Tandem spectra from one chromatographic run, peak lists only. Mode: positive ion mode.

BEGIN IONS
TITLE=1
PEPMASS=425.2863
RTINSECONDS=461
90.064 67
161.132 79
163.144 55
195.124 80
231.174 63
242.852 77
245.153 67
279.197 82
301.099 61
325.275 87
375.089 51
379.255 108
386.268 70
425.286 999
END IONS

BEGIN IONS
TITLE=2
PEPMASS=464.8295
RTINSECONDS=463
111.115 406
133.087 460
166.088 619
210.030 385
210.120 630
283.174 449
329.686 454
340.722 486
349.219 636
351.200 999
351.705 636
449.377 465
456.315 844
457.325 443
END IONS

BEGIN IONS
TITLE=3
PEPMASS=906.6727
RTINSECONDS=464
87.045 227
111.112 180
113.059 176
113.131 220
134.086 200
141.160 217
177.111 207
178.117 227
221.135 224
326.222 224
457.230 186
508.278 180
654.629 213
906.672 999
END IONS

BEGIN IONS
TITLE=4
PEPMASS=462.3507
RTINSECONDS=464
97.100 557
99.116 548
133.083 822
146.101 548
151.101 725
188.115 840
210.122 645
232.122 566
295.697 628
340.214 955
348.724 575
351.199 999
453.842 964
456.311 592
END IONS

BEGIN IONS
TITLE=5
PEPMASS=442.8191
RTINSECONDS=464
89.058 546
117.087 529
133.086 726
156.097 572
178.119 726
221.141 649
232.123 546
254.143 743
313.227 563
315.228 709
318.198 999
319.195 555
329.189 734
435.304 555
END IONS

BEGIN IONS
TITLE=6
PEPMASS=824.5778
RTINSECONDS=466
115.112 127
206.895 92
289.204 86
307.093 94
350.909 105
409.873 96
473.262 86
578.106 86
718.713 121
733.848 102
810.127 113
820.617 147
822.475 97
824.577 999
END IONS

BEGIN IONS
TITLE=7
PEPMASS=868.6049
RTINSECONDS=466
173.127 361
191.140 305
203.067 282
217.162 299
421.383 282
421.440 310
457.247 310
574.851 339
661.079 305
730.099 277
765.305 327
818.654 367
850.335 288
868.609 999
END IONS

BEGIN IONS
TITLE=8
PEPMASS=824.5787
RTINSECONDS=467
133.108 206
134.090 213
179.110 192
221.138 185
480.713 217
559.174 178
581.951 185
677.413 182
710.466 217
767.507 220
780.982 175
820.623 220
821.466 231
824.574 999
END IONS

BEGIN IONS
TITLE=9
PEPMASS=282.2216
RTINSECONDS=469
81.070 84
110.146 104
115.076 136
134.094 100
170.090 82
170.996 96
193.121 75
195.040 67
199.825 67
210.133 64
222.230 64
240.269 78
273.710 106
282.221 999
END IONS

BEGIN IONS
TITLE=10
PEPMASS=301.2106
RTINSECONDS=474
81.071 141
130.039 148
167.150 148
177.096 131
201.185 111
211.082 109
258.251 194
259.248 146
275.258 163
276.258 113
284.168 124
285.245 111
299.232 124
301.211 999
END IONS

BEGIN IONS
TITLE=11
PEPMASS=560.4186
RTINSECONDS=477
164.126 587
177.112 412
299.246 331
351.299 369
375.097 343
427.378 325
501.287 350
540.384 337
548.916 318
557.040 312
557.346 343
558.068 475
558.900 356
560.413 999
END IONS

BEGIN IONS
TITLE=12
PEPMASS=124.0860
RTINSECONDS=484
123.091 197
123.108 70
124.037 131
124.086 999
END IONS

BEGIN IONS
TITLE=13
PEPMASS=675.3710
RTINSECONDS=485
113.133 118
143.103 130
155.115 134
177.109 114
297.278 110
319.218 126
326.674 120
339.268 122
341.256 120
373.228 110
381.366 114
555.420 185
673.432 163
675.369 999
END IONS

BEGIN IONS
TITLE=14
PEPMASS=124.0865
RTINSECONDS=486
114.078 415
124.085 999
END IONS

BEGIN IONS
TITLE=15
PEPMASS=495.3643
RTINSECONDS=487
97.991 202
113.133 177
239.123 183
289.211 215
304.784 161
349.172 218
349.224 173
372.809 228
410.049 180
423.311 190
428.743 202
451.365 199
488.783 209
495.369 999
END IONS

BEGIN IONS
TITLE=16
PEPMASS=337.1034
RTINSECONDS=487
121.074 340
165.023 231
182.089 207
256.136 69
259.215 246
332.963 167
335.249 212
337.107 999
END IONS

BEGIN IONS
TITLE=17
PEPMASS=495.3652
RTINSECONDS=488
134.087 78
158.959 74
239.130 72
279.194 71
311.091 114
329.180 80
356.310 78
380.394 72
381.282 81
442.385 78
453.124 90
456.864 68
458.368 81
495.363 999
END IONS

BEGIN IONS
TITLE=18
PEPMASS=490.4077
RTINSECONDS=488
125.100 312
187.104 277
190.042 341
217.142 393
246.084 294
257.127 266
262.130 277
313.276 491
327.221 254
339.174 289
455.372 999
456.374 751
475.388 294
488.344 318
END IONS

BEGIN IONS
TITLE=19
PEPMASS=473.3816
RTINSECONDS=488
90.970 204
109.101 190
117.087 197
143.104 193
239.247 190
257.251 204
259.158 190
277.065 208
313.277 559
347.139 232
455.364 999
456.367 200
456.414 186
471.375 355
END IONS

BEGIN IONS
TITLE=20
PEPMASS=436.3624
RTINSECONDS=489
117.094 520
127.153 537
133.085 429
233.227 421
244.841 471
258.979 421
283.257 528
302.290 438
379.177 438
386.764 570
390.282 471
391.340 999
419.364 512
436.360 669
END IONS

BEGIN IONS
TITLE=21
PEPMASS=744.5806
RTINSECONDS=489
101.095 669
115.111 649
117.090 989
159.114 618
168.035 598
174.152 783
195.148 762
220.949 628
226.261 587
250.073 690
342.112 577
368.755 608
446.349 587
744.572 999
END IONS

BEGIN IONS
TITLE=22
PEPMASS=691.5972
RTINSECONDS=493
188.106 290
207.135 208
235.058 282
246.839 231
309.298 200
345.230 192
399.844 196
419.185 243
425.333 200
435.201 223
515.378 255
520.432 239
618.469 208
691.593 999
END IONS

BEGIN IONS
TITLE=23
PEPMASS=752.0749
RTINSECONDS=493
114.012 660
115.112 999
117.086 678
119.112 553
173.152 919
212.778 562
233.169 535
255.163 544
263.245 589
407.308 553
465.389 535
633.485 544
721.924 616
752.073 892
END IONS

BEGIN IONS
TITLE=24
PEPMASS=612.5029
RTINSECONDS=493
89.056 441
100.122 257
133.084 441
134.085 237
137.101 281
177.112 261
221.138 261
265.167 225
493.073 229
542.817 265
595.469 393
595.567 225
596.482 313
612.495 999
END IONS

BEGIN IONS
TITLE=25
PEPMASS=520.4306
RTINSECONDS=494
190.020 116
229.038 265
251.159 135
340.170 205
342.340 172
381.324 200
387.894 177
428.784 251
441.787 283
482.383 223
483.357 116
517.343 158
518.346 232
520.429 999
END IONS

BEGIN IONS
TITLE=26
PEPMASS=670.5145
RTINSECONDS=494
111.123 299
161.081 223
168.172 223
175.091 223
177.111 344
184.073 235
185.154 223
289.150 272
302.712 280
393.237 235
482.252 246
488.818 288
553.438 333
670.505 999
END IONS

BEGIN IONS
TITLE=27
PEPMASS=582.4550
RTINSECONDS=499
101.057 206
127.149 238
166.167 206
177.112 213
195.974 220
205.100 230
221.138 199
246.231 199
311.294 238
383.439 230
531.721 192
535.340 220
563.407 185
582.455 999
END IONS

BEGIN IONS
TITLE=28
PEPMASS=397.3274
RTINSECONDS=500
119.085 322
121.105 291
132.103 291
169.098 222
174.989 227
184.884 270
198.008 254
231.125 338
271.036 248
316.942 254
325.066 233
330.855 238
354.811 275
397.325 999
END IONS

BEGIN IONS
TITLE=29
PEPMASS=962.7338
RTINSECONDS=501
115.112 458
122.100 430
135.111 375
173.152 395
231.119 361
242.845 347
249.150 347
394.776 375
453.356 361
487.360 375
569.572 340
684.623 319
723.394 333
962.721 999
END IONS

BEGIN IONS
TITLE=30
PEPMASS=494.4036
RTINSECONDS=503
89.061 297
115.072 214
123.082 234
168.043 268
177.110 249
210.119 346
239.155 327
346.787 229
360.190 219
404.365 331
449.067 239
449.381 697
450.391 409
494.401 999
END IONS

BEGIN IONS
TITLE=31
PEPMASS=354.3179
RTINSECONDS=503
99.061 465
147.079 387
165.161 364
192.955 534
193.904 341
201.862 503
203.183 465
216.922 380
218.915 410
290.202 418
293.262 341
331.299 999
349.826 333
354.318 643
END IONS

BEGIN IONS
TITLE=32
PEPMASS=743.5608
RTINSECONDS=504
115.111 999
117.096 635
173.153 867
175.131 496
185.138 480
203.124 534
231.192 434
243.171 496
245.140 465
254.304 465
277.711 465
371.234 480
385.795 596
581.361 441
END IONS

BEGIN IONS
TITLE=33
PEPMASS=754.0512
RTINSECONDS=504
81.034 477
115.112 980
117.092 741
159.138 452
163.152 465
173.154 999
189.054 452
270.225 641
272.701 597
745.537 572
751.573 666
752.071 892
752.470 528
754.048 967
END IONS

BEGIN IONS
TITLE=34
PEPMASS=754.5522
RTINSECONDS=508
99.043 446
101.093 553
109.070 466
115.080 599
115.110 599
116.117 446
133.090 460
173.155 866
232.198 440
269.722 453
272.199 453
388.787 599
751.570 952
754.548 999
END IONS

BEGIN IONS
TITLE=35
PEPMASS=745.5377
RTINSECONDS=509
117.093 705
164.880 527
179.110 550
233.178 534
268.206 534
270.215 999
281.243 534
301.213 542
327.757 596
356.798 542
463.268 480
503.296 472
743.517 558
743.904 465
END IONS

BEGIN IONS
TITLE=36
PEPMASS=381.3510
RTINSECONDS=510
111.119 262
115.112 343
116.969 460
133.104 277
141.162 518
145.100 503
199.151 226
252.193 328
281.250 328
286.270 219
309.228 525
322.109 270
379.208 190
381.347 999
END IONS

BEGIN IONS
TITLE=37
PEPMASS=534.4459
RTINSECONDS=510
172.993 134
241.231 156
252.873 131
338.164 139
347.149 200
397.237 126
415.932 190
416.268 143
473.357 126
508.394 131
515.318 215
516.340 141
531.369 178
534.449 999
END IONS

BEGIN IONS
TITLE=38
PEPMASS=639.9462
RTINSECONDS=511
89.062 429
134.085 339
139.826 384
147.071 299
225.210 316
255.233 299
259.171 322
311.288 316
337.108 288
364.261 282
491.217 305
637.454 277
637.525 390
639.951 999
END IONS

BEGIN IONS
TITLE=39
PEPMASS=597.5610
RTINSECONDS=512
131.086 453
133.084 999
195.146 615
210.116 623
219.132 453
305.152 436
459.264 606
563.511 453
587.397 598
587.590 606
594.408 538
594.845 495
595.909 487
597.561 487
END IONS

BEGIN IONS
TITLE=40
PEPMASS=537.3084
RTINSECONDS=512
125.977 471
147.115 592
186.891 364
250.249 357
252.835 414
299.060 350
310.289 364
330.819 414
341.859 342
367.287 378
479.284 471
490.094 371
520.505 400
537.309 999
END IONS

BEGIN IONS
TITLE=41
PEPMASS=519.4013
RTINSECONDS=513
99.081 495
115.110 495
117.096 471
173.153 999
208.910 398
215.151 374
219.203 390
268.874 422
281.047 447
344.798 382
346.795 487
384.238 439
391.190 374
510.884 422
END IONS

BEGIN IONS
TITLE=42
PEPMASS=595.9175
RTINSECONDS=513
87.040 365
95.085 376
115.074 473
133.086 999
177.120 424
188.106 311
203.138 349
221.144 344
232.126 311
309.330 317
341.374 344
461.759 387
585.422 322
587.916 612
END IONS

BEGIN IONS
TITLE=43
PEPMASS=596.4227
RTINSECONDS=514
112.125 708
191.148 708
265.164 999
266.178 733
271.223 657
283.171 872
286.243 999
312.998 986
414.785 973
464.258 708
472.289 822
593.430 721
593.527 733
594.433 683
END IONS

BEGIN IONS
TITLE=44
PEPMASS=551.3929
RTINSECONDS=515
87.041 272
107.968 287
133.088 311
134.090 301
141.162 263
199.129 655
253.284 301
299.294 291
335.220 268
380.778 306
536.991 301
540.902 488
543.385 679
551.391 999
END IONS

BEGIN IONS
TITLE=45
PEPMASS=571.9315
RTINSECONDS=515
133.086 999
177.108 390
178.115 438
201.126 390
209.111 438
233.079 404
287.169 445
327.221 581
355.789 397
523.280 459
541.739 397
565.377 445
565.902 438
569.449 376
END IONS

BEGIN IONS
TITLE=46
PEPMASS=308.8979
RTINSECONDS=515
82.942 628
106.948 500
117.092 820
129.082 640
162.908 576
179.102 551
184.892 487
200.861 999
206.990 628
266.899 730
277.135 679
286.862 589
293.275 538
302.674 705
END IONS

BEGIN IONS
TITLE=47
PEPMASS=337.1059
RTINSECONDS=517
96.959 636
102.061 661
159.019 519
185.092 493
248.912 545
252.933 402
267.204 623
319.279 818
337.103 999
END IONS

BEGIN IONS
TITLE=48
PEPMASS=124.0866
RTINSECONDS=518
79.221 104
124.087 999
END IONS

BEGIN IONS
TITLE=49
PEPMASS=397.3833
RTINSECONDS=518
90.978 293
101.058 273
109.103 304
135.118 314
147.114 273
171.986 386
176.972 407
191.968 304
221.227 330
252.077 278
278.049 371
289.025 324
381.368 319
397.377 999
END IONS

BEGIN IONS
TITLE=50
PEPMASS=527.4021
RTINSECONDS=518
89.058 445
133.088 999
133.106 492
201.092 468
221.135 468
229.159 429
298.281 546
339.302 500
384.223 492
493.403 476
510.346 460
510.881 437
518.883 843
519.413 429
END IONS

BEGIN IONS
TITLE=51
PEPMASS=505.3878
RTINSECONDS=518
89.059 999
133.088 500
134.085 444
232.135 516
318.204 516
357.280 444
371.736 539
373.211 491
390.857 444
479.837 555
496.869 539
499.350 452
499.860 484
503.364 619
END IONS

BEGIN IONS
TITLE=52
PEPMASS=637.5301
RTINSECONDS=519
97.065 387
167.096 408
173.098 408
203.050 374
239.118 401
268.245 380
283.261 394
314.199 360
368.787 360
599.430 795
599.505 347
612.075 387
620.593 380
637.534 999
END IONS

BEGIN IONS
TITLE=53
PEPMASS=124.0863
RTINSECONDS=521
123.084 57
123.133 148
124.035 247
124.086 999
124.108 157
END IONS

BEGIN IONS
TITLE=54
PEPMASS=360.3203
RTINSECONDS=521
95.087 324
107.964 285
109.027 409
111.123 409
118.962 350
163.076 655
164.075 370
189.971 305
208.907 91
315.762 253
316.239 298
349.766 396
358.317 240
360.317 999
END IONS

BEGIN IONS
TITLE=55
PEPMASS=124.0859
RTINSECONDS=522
123.092 125
124.041 78
124.087 999
124.107 108
END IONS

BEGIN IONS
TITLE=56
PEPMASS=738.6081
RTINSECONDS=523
139.047 500
141.078 475
145.127 999
162.906 583
164.919 508
281.250 549
361.281 450
422.187 524
427.280 466
520.333 508
614.709 441
691.236 450
722.588 575
738.606 941
END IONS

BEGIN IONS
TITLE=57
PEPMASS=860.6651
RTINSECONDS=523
89.062 181
95.085 205
101.093 160
111.125 178
127.149 202
133.085 208
175.131 202
198.103 178
253.293 181
406.334 181
485.265 169
607.661 166
833.951 214
860.658 999
END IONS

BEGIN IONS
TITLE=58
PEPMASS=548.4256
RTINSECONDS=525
81.032 372
115.112 999
117.061 398
117.091 666
238.144 379
249.206 385
272.186 398
290.229 529
291.175 372
298.730 418
367.775 372
378.345 385
527.978 398
542.901 418
END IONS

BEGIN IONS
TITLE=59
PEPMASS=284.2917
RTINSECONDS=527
80.948 241
116.975 245
132.989 221
148.941 209
148.958 152
163.078 241
201.196 341
211.877 305
213.890 152
256.884 173
259.885 173
263.890 225
277.913 189
284.295 999
END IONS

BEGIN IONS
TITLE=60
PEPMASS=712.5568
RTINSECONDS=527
95.085 483
283.262 811
290.110 581
297.203 459
298.737 606
313.262 467
326.879 483
353.255 491
377.820 655
425.083 532
548.461 516
596.446 491
681.646 524
712.561 999
END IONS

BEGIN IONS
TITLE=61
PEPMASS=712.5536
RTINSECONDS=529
109.106 572
113.131 562
137.101 630
184.889 534
283.259 999
284.809 805
293.183 572
308.830 562
313.744 708
481.462 534
532.364 718
677.977 543
709.608 582
712.560 989
END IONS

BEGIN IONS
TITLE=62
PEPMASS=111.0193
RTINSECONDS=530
88.007 999
97.006 688
98.007 648
100.009 850
102.067 364
106.013 905
107.010 742
108.915 324
109.017 850
END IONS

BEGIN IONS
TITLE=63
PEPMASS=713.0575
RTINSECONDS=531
80.946 239
119.081 175
124.077 175
133.093 207
175.102 207
192.133 200
251.165 200
263.106 228
283.262 999
457.306 207
533.364 189
662.081 232
704.379 235
709.464 178
END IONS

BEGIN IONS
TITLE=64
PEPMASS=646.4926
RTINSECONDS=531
140.064 543
191.995 495
242.211 620
255.230 620
269.722 631
272.180 553
299.249 631
357.054 853
375.366 514
391.237 805
423.368 514
543.371 466
643.517 601
646.498 999
END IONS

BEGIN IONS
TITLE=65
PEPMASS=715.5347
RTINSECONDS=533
177.110 166
283.263 999
289.160 181
329.920 170
332.329 178
402.784 196
459.984 220
467.355 170
511.403 181
659.526 178
675.938 199
710.131 178
712.554 550
713.050 199
END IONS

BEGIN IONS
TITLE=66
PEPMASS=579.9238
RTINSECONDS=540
115.110 421
157.079 550
159.132 435
184.892 496
185.143 625
211.152 476
214.159 503
262.249 666
299.731 578
413.123 428
561.510 544
571.923 435
577.478 788
579.919 999
END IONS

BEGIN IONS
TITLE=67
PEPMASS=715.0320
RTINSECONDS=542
165.169 191
170.199 188
219.209 245
283.261 999
284.268 259
370.785 205
391.300 208
395.361 176
416.260 168
557.397 205
696.566 196
712.567 538
713.061 219
715.039 595
END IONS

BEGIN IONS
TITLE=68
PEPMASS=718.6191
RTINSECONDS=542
133.086 618
267.232 427
269.248 605
281.244 513
285.699 460
295.265 657
320.075 434
347.146 500
508.694 447
715.536 638
716.040 427
716.544 999
716.801 394
718.610 966
END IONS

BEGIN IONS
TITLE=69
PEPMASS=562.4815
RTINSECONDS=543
133.067 325
155.100 295
168.035 343
173.124 343
185.133 349
255.227 548
265.264 445
275.172 343
382.751 295
395.239 349
461.272 283
497.733 391
560.410 337
562.480 999
END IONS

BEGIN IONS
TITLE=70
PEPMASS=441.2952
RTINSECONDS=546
133.088 102
141.088 141
161.091 91
200.858 109
208.907 135
235.952 109
238.912 100
249.913 109
280.075 89
354.167 83
399.205 104
416.264 83
423.364 83
441.297 999
END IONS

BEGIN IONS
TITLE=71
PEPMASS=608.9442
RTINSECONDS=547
96.926 620
115.112 999
151.013 601
159.167 712
173.152 925
175.151 675
215.160 749
243.171 601
301.213 851
385.256 629
388.294 657
423.369 796
598.434 666
606.453 740
END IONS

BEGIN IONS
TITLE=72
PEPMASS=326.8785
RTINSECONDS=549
90.978 999
98.964 397
158.964 346
190.901 314
200.872 288
228.888 397
258.918 314
259.920 371
261.895 621
262.893 263
263.894 352
279.925 371
306.303 352
325.228 269
END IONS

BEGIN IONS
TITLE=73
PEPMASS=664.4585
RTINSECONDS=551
80.948 254
177.118 278
185.133 270
327.074 448
383.140 369
439.194 919
495.264 999
496.259 345
498.288 278
551.329 400
553.333 281
607.385 551
660.522 309
664.455 738
END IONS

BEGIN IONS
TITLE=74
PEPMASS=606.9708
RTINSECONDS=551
115.114 434
117.092 464
173.155 458
185.136 281
214.152 391
243.180 424
255.232 999
269.251 408
272.192 307
369.352 267
370.350 284
422.764 287
424.331 314
604.558 281
END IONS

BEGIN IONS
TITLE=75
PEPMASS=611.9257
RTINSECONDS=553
90.978 228
115.112 670
173.155 418
233.173 291
234.182 240
243.179 291
262.865 252
272.190 236
272.701 310
289.231 225
311.286 225
429.289 286
442.298 225
609.507 999
END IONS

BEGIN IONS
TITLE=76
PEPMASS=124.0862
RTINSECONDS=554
84.079 43
124.086 999
END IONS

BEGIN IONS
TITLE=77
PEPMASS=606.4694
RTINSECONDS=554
158.986 380
173.156 393
189.141 412
231.939 354
233.174 438
255.234 999
278.736 348
284.814 580
356.787 464
360.273 348
539.714 425
593.992 438
597.957 380
603.423 425
END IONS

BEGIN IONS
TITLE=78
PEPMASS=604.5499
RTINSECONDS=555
90.972 706
101.093 755
115.110 999
173.176 804
175.147 670
199.137 670
231.189 719
234.888 670
269.717 779
342.778 706
359.899 719
360.756 877
370.349 694
602.911 779
END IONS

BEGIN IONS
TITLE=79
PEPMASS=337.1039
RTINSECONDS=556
151.091 981
151.111 727
164.917 963
238.811 818
251.904 254
268.875 781
270.978 236
298.996 109
320.289 999
END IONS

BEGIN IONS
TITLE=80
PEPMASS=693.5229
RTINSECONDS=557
154.094 280
166.095 325
186.122 307
283.263 999
284.268 280
284.916 284
295.257 270
309.124 266
448.006 280
485.335 302
690.540 555
691.052 390
691.542 880
693.516 729
END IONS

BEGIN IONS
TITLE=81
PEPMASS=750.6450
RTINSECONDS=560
89.064 136
169.189 175
255.230 999
256.238 198
269.240 218
283.261 531
284.269 534
309.277 297
310.286 238
583.491 179
709.357 141
710.396 229
747.605 141
750.641 488
END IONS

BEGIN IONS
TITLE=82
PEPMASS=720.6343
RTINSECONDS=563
227.204 235
234.227 250
255.232 578
261.178 221
283.262 999
296.230 225
297.272 285
324.869 225
342.767 332
389.250 203
537.108 207
648.549 289
661.488 203
720.637 635
END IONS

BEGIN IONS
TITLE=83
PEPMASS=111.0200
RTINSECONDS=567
74.936 244
88.003 999
106.013 313
109.016 58
END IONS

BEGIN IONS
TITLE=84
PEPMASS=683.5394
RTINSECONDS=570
167.139 185
190.900 252
200.849 188
233.024 188
242.213 178
266.256 188
270.728 282
327.753 215
365.282 215
372.222 175
674.796 205
680.499 212
681.559 535
683.538 999
END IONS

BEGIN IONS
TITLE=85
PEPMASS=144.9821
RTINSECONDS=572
87.040 235
95.089 160
103.955 310
121.967 658
123.964 157
131.845 106
132.959 191
144.981 999
END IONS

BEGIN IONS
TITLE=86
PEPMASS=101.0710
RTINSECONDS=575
101.073 999
END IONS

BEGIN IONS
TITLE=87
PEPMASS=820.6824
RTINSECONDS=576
115.074 237
117.094 300
121.101 253
186.119 253
221.144 541
244.152 328
281.246 643
290.965 249
297.282 316
308.272 265
364.994 336
818.552 261
818.666 280
820.687 999
END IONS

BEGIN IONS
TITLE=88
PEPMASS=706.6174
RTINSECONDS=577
107.968 142
133.088 133
135.095 129
206.892 149
255.236 267
269.244 328
272.695 146
283.260 999
284.265 424
295.827 125
367.161 129
643.426 227
704.659 146
706.623 426
END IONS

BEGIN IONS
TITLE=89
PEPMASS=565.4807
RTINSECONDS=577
90.987 185
158.963 162
169.091 165
210.116 216
216.919 165
266.256 162
300.320 194
342.782 207
353.804 181
427.748 181
458.365 175
539.806 191
551.527 172
565.477 999
END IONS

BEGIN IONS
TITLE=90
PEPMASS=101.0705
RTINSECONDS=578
90.002 347
101.070 999
END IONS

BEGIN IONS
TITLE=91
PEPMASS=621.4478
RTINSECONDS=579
168.038 224
173.149 224
216.930 246
233.179 344
252.876 210
272.206 279
290.175 235
331.206 224
336.947 210
352.801 275
363.252 214
576.806 261
619.460 311
621.448 999
END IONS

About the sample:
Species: Homo sapiens
Acquired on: maXis
Study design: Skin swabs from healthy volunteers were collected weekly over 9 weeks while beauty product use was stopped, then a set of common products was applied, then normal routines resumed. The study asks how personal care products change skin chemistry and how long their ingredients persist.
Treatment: personal products resumed
Clinical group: healthy
Time: week 8.5
Material: skin swab, Foot
Method: C18 positive ESI, maXis Q-TOF
Study: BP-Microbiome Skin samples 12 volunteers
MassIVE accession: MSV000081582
